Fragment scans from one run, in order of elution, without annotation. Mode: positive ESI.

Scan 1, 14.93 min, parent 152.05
mz,intensity
152.0478,100
134.0608,1
102.9928,1
89.0604,2
59.0741,20
58.0663,15

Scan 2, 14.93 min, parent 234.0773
mz,intensity
234.0780,69
144.9937,100
128.9542,7
112.0740,28

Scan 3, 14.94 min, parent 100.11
mz,intensity
100.1129,17
83.0865,58
72.0818,4
59.0615,100
56.9659,4
55.0554,29

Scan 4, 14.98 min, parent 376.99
mz,intensity
376.9944,100
331.9889,4
330.9887,70
286.9987,65

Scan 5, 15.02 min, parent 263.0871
mz,intensity
263.0891,11
235.0932,6
228.0507,15
217.0823,6
210.0404,8
182.0455,7
134.0453,8
130.0505,100
84.0452,8

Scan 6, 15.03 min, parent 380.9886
mz,intensity
380.9905,100
335.0236,3
334.9846,60
333.9875,5
290.9946,58
289.9968,6

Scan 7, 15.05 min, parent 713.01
mz,intensity
713.0165,31
359.0077,80
358.0115,23
357.0090,88
356.0167,8
355.0123,100
247.0949,14

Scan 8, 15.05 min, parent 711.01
mz,intensity
711.0138,100
358.0126,3
357.0091,41
356.0147,6
355.0122,45

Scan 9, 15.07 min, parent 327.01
mz,intensity
251.0004,16
174.9926,57
98.9850,100

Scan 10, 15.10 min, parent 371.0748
mz,intensity
371.0750,69
356.0699,11
355.0718,68
285.0107,39
238.0384,81
210.0438,27
160.0614,100
147.0656,8
132.0662,32
129.0548,8
91.1036,6
91.0582,46
73.0477,8

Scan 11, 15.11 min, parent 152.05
mz,intensity
152.0477,100
84.1055,2
84.0461,1
59.0740,21
58.0662,18

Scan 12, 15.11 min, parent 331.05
mz,intensity
331.0547,100
176.9893,12
98.9851,47
54.9226,4

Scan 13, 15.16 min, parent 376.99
mz,intensity
376.9946,100
331.9925,4
330.9888,59
316.9739,5
286.9987,60
84.9122,3

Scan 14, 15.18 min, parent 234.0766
mz,intensity
234.0776,69
198.1678,9
144.9936,100
112.0739,32
102.0561,10
90.9578,7
56.9734,5

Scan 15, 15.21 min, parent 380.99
mz,intensity
380.9909,100
334.9850,60
334.9470,3
333.9900,4
320.9677,3
302.1642,3
290.9943,43
289.9977,11

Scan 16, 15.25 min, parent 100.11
mz,intensity
100.1131,13
83.0866,56
72.0819,9
59.0615,100
56.9659,8
55.0554,23

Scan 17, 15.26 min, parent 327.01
mz,intensity
251.0015,19
174.9929,44
98.9851,100

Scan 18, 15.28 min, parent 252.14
mz,intensity
192.1335,6
162.9648,61
104.1079,66
102.9641,5
98.9850,100
74.9886,5
59.0503,8

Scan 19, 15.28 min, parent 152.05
mz,intensity
152.0479,100
134.0608,3
112.0784,1
89.0607,1
70.9243,1
59.0741,20
58.0662,13

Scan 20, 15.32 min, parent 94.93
mz,intensity
94.9305,100
68.0505,6

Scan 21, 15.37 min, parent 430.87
mz,intensity
332.8954,15
234.9180,72
136.9407,100

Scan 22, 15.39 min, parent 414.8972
mz,intensity
316.9214,20
234.9184,22
218.9440,39
136.9408,100

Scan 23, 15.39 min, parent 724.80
mz,intensity
528.8508,25
430.8736,9
332.8954,62
234.9181,100
136.9408,74

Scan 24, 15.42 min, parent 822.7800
mz,intensity
626.8266,8
528.8500,27
430.8733,11
332.8953,65
234.9179,100
136.9407,55

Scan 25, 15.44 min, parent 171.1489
mz,intensity
171.1500,100
89.0719,55
83.0865,4
72.0455,34

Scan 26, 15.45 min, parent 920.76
mz,intensity
626.8274,29
528.8500,24
430.8737,14
332.8951,81
234.9180,100
136.9407,51

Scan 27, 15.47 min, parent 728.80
mz,intensity
650.4866,5
636.1184,5
605.5952,5
535.6824,5
532.8474,9
530.8492,7
424.8989,5
422.0225,5
336.8933,19
334.8932,57
332.8940,27
238.9148,19
236.9163,100
235.9216,17
234.9178,80
212.8078,5
195.2284,4
188.0608,5
138.9387,64
137.9439,5
136.9408,96
64.0857,4

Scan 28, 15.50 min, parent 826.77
mz,intensity
630.8211,11
628.8215,11
532.8484,25
530.8478,31
432.8683,16
430.8699,5
336.8923,24
335.8965,4
334.8936,82
333.8973,10
332.8961,44
238.9139,11
237.9187,5
236.9162,96
235.9211,17
234.9182,100
138.9388,44
136.9406,75

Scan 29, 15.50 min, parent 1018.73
mz,intensity
724.8070,6
626.8274,45
528.8505,35
430.8725,19
332.8951,98
234.9180,100
136.9407,46

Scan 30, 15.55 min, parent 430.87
mz,intensity
332.8951,13
234.9180,68
136.9408,100

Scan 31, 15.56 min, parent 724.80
mz,intensity
528.8503,24
430.8736,10
332.8954,57
234.9181,100
136.9408,79

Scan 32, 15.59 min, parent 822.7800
mz,intensity
626.8271,8
528.8505,29
430.8729,11
332.8953,71
234.9180,100
136.9408,57

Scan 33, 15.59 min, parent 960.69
mz,intensity
764.7416,14
666.7638,17
568.7894,10
470.8088,21
372.8306,37
176.8761,100

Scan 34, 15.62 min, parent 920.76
mz,intensity
626.8279,28
528.8505,28
430.8731,12
332.8952,71
234.9180,100
136.9407,55

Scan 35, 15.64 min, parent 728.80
mz,intensity
532.8439,13
530.8452,6
432.8678,7
336.8926,15
335.8977,4
334.8928,45
332.8954,20
238.9139,6
236.9163,93
235.9211,12
234.9178,70
138.9386,46
136.9407,100

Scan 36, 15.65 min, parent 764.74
mz,intensity
568.7863,7
470.8082,11
372.8311,21
176.8759,100

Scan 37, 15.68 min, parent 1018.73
mz,intensity
724.7993,5
626.8270,39
528.8505,36
430.8732,19
332.8951,87
234.9180,100
136.9407,44

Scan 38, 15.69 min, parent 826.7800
mz,intensity
630.8178,10
628.8201,5
532.8497,24
531.8489,5
530.8523,22
528.8511,6
432.8699,10
336.8936,19
334.8933,66
333.8952,5
332.8959,50
238.9147,15
236.9160,100
235.9215,9
234.9178,100
138.9389,44
136.9407,77

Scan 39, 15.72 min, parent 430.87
mz,intensity
332.8954,15
234.9179,73
136.9407,100

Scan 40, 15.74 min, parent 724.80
mz,intensity
528.8505,19
430.8731,9
332.8953,55
234.9180,100
136.9408,71

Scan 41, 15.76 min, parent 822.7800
mz,intensity
626.8293,9
528.8504,30
430.8723,9
332.8952,68
234.9179,100
136.9407,55

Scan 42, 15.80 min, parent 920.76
mz,intensity
626.8267,27
528.8494,20
430.8737,12
332.8951,78
234.9178,100
136.9407,54

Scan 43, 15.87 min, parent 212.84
mz,intensity
212.8440,100
114.8937,5
88.0766,17

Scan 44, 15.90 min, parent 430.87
mz,intensity
332.8954,11
234.9180,71
136.9407,100

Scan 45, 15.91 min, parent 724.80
mz,intensity
528.8506,24
430.8733,10
332.8952,57
234.9180,100
136.9408,73

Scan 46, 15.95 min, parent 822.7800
mz,intensity
626.8336,8
528.8508,33
430.8719,12
332.8955,70
234.9180,100
136.9408,57

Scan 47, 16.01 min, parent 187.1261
mz,intensity
187.1270,73
88.0224,100
83.0865,15

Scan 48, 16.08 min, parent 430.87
mz,intensity
332.8949,12
234.9180,68
136.9407,100

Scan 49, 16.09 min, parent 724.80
mz,intensity
528.8526,26
430.8730,6
332.8953,55
234.9181,100
178.8744,5
176.8762,29
136.9408,77

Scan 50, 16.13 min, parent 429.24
mz,intensity
429.2426,75
293.7037,5
234.9177,28
232.0406,11
176.8760,100
136.9410,20
68.0702,5
61.0567,4

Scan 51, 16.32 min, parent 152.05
mz,intensity
152.0478,100
64.0416,2
59.0742,21
58.0663,12

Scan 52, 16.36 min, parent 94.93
mz,intensity
94.9305,100
68.0506,21
67.0554,8

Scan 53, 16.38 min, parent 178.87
mz,intensity
88.0224,100
80.8696,9
60.0322,7

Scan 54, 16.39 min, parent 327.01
mz,intensity
251.0004,22
174.9928,53
98.9850,100

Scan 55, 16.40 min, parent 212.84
mz,intensity
212.8425,100
176.0228,1
90.0927,2
88.0766,15
52.9580,1

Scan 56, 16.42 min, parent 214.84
mz,intensity
214.8407,100
212.8248,7
74.0976,40

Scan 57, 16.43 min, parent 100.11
mz,intensity
100.1129,21
83.0865,44
59.0615,100
55.0553,23

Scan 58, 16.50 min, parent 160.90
mz,intensity
160.9021,100
116.9694,6
91.0583,6
69.0755,7

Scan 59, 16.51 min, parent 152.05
mz,intensity
152.0478,100
113.7020,1
80.3415,1
73.2513,1
65.5815,1
59.0740,22
58.0663,18

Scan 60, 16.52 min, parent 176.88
mz,intensity
159.9509,6
149.0240,100
132.0666,11
124.9136,6
98.9850,13
88.0225,31
83.8875,6
65.8881,5

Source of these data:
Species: Sphingomonas_sp
Mass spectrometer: Q Exactive
Preparation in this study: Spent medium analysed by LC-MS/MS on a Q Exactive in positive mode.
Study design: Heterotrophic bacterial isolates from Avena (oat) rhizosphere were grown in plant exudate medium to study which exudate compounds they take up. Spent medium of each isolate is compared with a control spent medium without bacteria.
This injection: strain: URHD0057; method: Q Exactive, positive mode, LC-MS/MS; material: spent medium; treatment: bacterial isolate incubation in plant exudates
Project: Avena isolates exudates uptake
